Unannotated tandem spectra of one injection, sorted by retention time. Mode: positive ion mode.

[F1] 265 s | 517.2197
strong (>30%): 142.9385 517.2195
medium (5-30%): 144.9402 261.0356 261.1071 293.2202 397.2685
weak (<5%): 119.0869 162.1213 175.1454 176.1133 203.1771 239.1659 259.1264 309.2647 398.2761 399.3225 403.0904 417.3336 441.2079 461.2946 515.3465

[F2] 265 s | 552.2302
strong (>30%): 413.2341 529.2141
medium (5-30%): 279.1519 319.1587 336.1240 349.1759 395.2186 396.2289 414.2531 431.2428 432.2526 449.2492 493.1927 511.2068 512.2075 530.2183 531.2219 547.2209 549.2989 549.3768
weak (<5%): 93.0696 287.1336

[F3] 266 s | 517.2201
strong (>30%): 142.9384 517.2206
medium (5-30%): 397.2714 399.2805 479.2926 515.2749
weak (<5%): 91.0508 144.9376 186.1399 193.1639 197.0880 214.1699 217.1308 233.0837 236.2104 248.2120 315.0945 399.3445 461.2620 496.3687 497.1695 515.3044

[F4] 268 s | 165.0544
strong (>30%): 121.0267 165.0515
medium (5-30%): 95.0845 105.0223 119.0842 120.9928 163.0276

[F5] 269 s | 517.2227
strong (>30%): 142.9378 517.2220
medium (5-30%): 145.0975 199.0595 247.0836 325.2055 397.2738 398.2910 438.2693 456.2593 507.4894 515.2223 515.3044 515.3420
weak (<5%): 81.0681 121.0623 144.9280 189.1244 235.0951 239.0658 297.2477 303.1623

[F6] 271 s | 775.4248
strong (>30%): 775.4275
medium (5-30%): 151.1021 177.0901 184.0908 214.0887 292.1756 366.4188 367.2165 388.2801 413.2304 455.6755 457.7592 517.2932 533.2001 563.2947 616.0369 618.7523 652.2881 693.9995 716.3989 758.8392 773.3136

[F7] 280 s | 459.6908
strong (>30%): 336.1230
medium (5-30%): 278.0831 292.0981 297.1231 313.2492 320.0912 321.0992 337.1248 459.6902
weak (<5%): 143.1044 149.0596 201.1633 209.1042 219.1779 293.0959 297.2490 298.1264 306.0830 318.0758 322.1005 341.2800 439.3445

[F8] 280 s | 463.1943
strong (>30%): 297.1225 336.1236 337.1287 463.1945
medium (5-30%): 210.1110 243.0828 279.0897 292.0971 298.1261 299.1341 301.1593 305.0948 320.0942 321.0959 338.1267 347.1125 461.2005
weak (<5%): 238.1095 293.0961 307.0786 327.9705 460.1872

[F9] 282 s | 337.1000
strong (>30%): 337.1040
medium (5-30%): 335.2179
weak (<5%): 82.0760 109.1007 168.9717 180.1023 227.0273 245.8170 247.0457 261.7600 269.0926 269.1363 270.1422 282.9774 292.1000 298.0841 299.2567 306.0741 314.0538

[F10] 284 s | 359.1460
strong (>30%): 163.0737 359.1495
medium (5-30%): 108.0692 119.0841 132.0844 161.1214 163.1467 164.0802 179.0694 195.1387 201.1594 216.1797 218.1689 221.1538 224.1230 227.1279 235.1624 275.1413 282.1012 295.2317 356.6536 357.2879

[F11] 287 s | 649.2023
strong (>30%): 337.1048
medium (5-30%): 335.0878 338.1063
weak (<5%): 87.1011 149.0605 262.1234 324.1406 335.2201 336.0911 337.7766 339.1097 339.1574 370.1437 377.2010 383.2040 411.2122 417.0927 436.2294 573.2797 574.2846 614.3962 646.3737

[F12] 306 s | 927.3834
strong (>30%): 923.0121 927.3862
medium (5-30%): 205.0972 507.2384 627.2759 687.3076 807.3486 867.3561 868.3640 924.0138
weak (<5%): 135.0837 169.0970 180.0937 207.1148 213.1275 305.1913 425.2246 565.9696 567.2621 688.3024 747.3093 867.2947

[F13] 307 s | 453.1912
strong (>30%): 453.1915
medium (5-30%): 97.0627 98.0720 101.0261 109.1020 121.0926 154.1001 176.0885 189.1642 199.1128 207.1335 215.1104 219.1850 221.9491 255.1588 263.0466 391.6658 417.2965 419.3469 434.0742 451.2050 451.2667

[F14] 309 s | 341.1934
strong (>30%): 163.0749 341.1930
medium (5-30%): 105.0340 165.1468 203.0860 285.1275 301.0575 339.1142
weak (<5%): 95.0152 95.0840 109.0916 119.0783 164.0155 195.0887 199.0280 216.0018 254.0478 269.1353 279.2010 291.2401 337.2370 339.2100

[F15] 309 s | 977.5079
strong (>30%): 895.4238 977.5123
medium (5-30%): 121.1050 148.0661 217.1140 217.1997 245.1594 267.1283 354.1248 378.9868 456.3640 486.3470 524.1420 532.0320 672.2037 726.0684 756.8705 852.4524 898.4321 930.2077 957.7013 966.5790

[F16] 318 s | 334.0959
strong (>30%): 149.0595 334.0964
medium (5-30%): 105.0332 150.0632 215.0217
weak (<5%): 151.0667 160.9914 179.0012 197.0128 285.0583

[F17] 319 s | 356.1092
strong (>30%): 149.0595
medium (5-30%): 105.0336 311.0791 356.1113
weak (<5%): 81.0711 107.0865 121.1000 133.0990 147.1176 159.1164 161.1333 181.1221 189.1577 197.0102 215.0232 229.1971 261.1856 267.0542 277.2530 285.0641 289.2165 337.2598

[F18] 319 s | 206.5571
strong (>30%): 105.0346
medium (5-30%): 77.0383 106.0381 110.0584 137.0578 150.9886 160.9901 164.9991 165.1116 166.0973 179.0036 186.9992 195.0466 197.0086 198.0171 199.0475 204.0561
weak (<5%): 117.0029 163.1118 168.9997 180.0077 194.9822

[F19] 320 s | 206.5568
strong (>30%): 105.0335
medium (5-30%): 76.8988 95.0487 106.8619 117.0001 144.0897 149.0639 161.0978 163.0605 165.1128 178.1041 178.9986 180.9967 195.0497 197.0112 201.0047 204.0352 204.0555
weak (<5%): 150.9849 155.9847 168.9956

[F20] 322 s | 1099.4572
strong (>30%): 1099.4594
medium (5-30%): 740.3331 799.3384 979.4263 980.4023 1039.4342 1040.4421
weak (<5%): 145.1041 155.0844 166.0782 337.0984 435.2559 477.2656 587.1953 679.3151 787.3687 800.3608 860.3918 919.4209 920.4017 981.4109 1097.8713

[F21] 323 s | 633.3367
strong (>30%): 149.0604 337.1040
medium (5-30%): 127.1083 163.0000 291.2084 317.1349 319.2267 336.1302 338.1055 339.1045 361.2056 365.1583 381.7420 408.0544 442.2604 480.7582 514.3690 541.2258 554.3347 630.3757 631.3473 631.4255

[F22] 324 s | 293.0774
strong (>30%): 293.0753
medium (5-30%): 85.0655 97.1047 107.0343 113.0638 135.1141 147.0824 149.0598 150.0640 167.1455 201.1511 203.1566 216.1469 247.1030 265.1292 267.0561 275.1979 277.2136 291.1223 291.1920
weak (<5%): 133.1002 215.0322

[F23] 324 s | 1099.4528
strong (>30%): 1099.4540
medium (5-30%): 181.1023 337.1079 739.3345 859.3953 860.3803 919.3865 920.3806 979.4177 1039.4414 1040.4371 1041.4396
weak (<5%): 167.0845 239.1465 249.1576 259.1390 325.1769 418.2399 478.2699 537.2747 799.3498 1042.4191

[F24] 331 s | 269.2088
strong (>30%): 269.2077
medium (5-30%): 95.0481 95.0869 140.0087 149.0972 158.1893 200.9542 204.9956 205.1025 222.1934 237.1460 247.1334 249.0696 251.1997 263.0856
weak (<5%): 222.1461

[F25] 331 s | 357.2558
strong (>30%): 135.0745 135.1167 151.0378 164.0566 172.0804 193.0032 220.9239 221.1658 229.1543 304.1437 348.6547 355.2025 355.2877
medium (5-30%): 149.0612 163.0579 179.0378 219.0149 225.1833 257.0921 317.1104 341.2643 351.8841

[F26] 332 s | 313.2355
strong (>30%): 149.0588 313.2346
medium (5-30%): 105.0323 253.1426 293.2101 294.2162
weak (<5%): 97.0652 123.0785 129.0707 141.1259 184.0988 201.0276 215.0175 221.0297 249.0623 256.1680 261.2248 275.2109 279.2303 293.1435 297.2371 301.1261

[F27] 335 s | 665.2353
strong (>30%): 337.1048 351.1191
medium (5-30%): 338.1091 352.1222
weak (<5%): 95.0131 134.0578 142.9415 188.0936 211.0881 233.0781 253.1591 338.0631 339.1096 348.2388 351.0643 352.0099 353.1259 353.1925 409.2514 662.3176 662.3849 663.3912

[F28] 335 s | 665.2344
strong (>30%): 337.1047 351.1206
medium (5-30%): 338.1091 352.1217
weak (<5%): 89.0572 174.9951 209.0450 240.0681 277.2258 280.1145 335.1180 337.0246 337.2256 339.1111 345.3133 346.1429 350.7802 353.1316 449.1089 624.3290 660.5690 663.4039

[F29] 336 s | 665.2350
strong (>30%): 337.1053 351.1202
medium (5-30%): 338.1073 352.1239
weak (<5%): 243.1402 335.1235 337.9532 339.1104 353.1264 662.3727 663.4232

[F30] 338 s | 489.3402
strong (>30%): 489.3394
weak (<5%): 111.0731 121.0960 123.1143 125.0997 135.0658 191.1795 210.0149 215.1710 259.0477 280.2654 281.2144 287.2066 319.1999 406.1674 406.8332 440.3216 441.3769 447.1518 453.1959 469.7642 487.2810

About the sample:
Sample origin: Homo sapiens
MS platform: maXis
Study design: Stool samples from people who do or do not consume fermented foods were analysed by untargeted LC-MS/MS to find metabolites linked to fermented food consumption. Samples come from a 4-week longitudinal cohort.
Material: feces
Project: Danone fermentation study
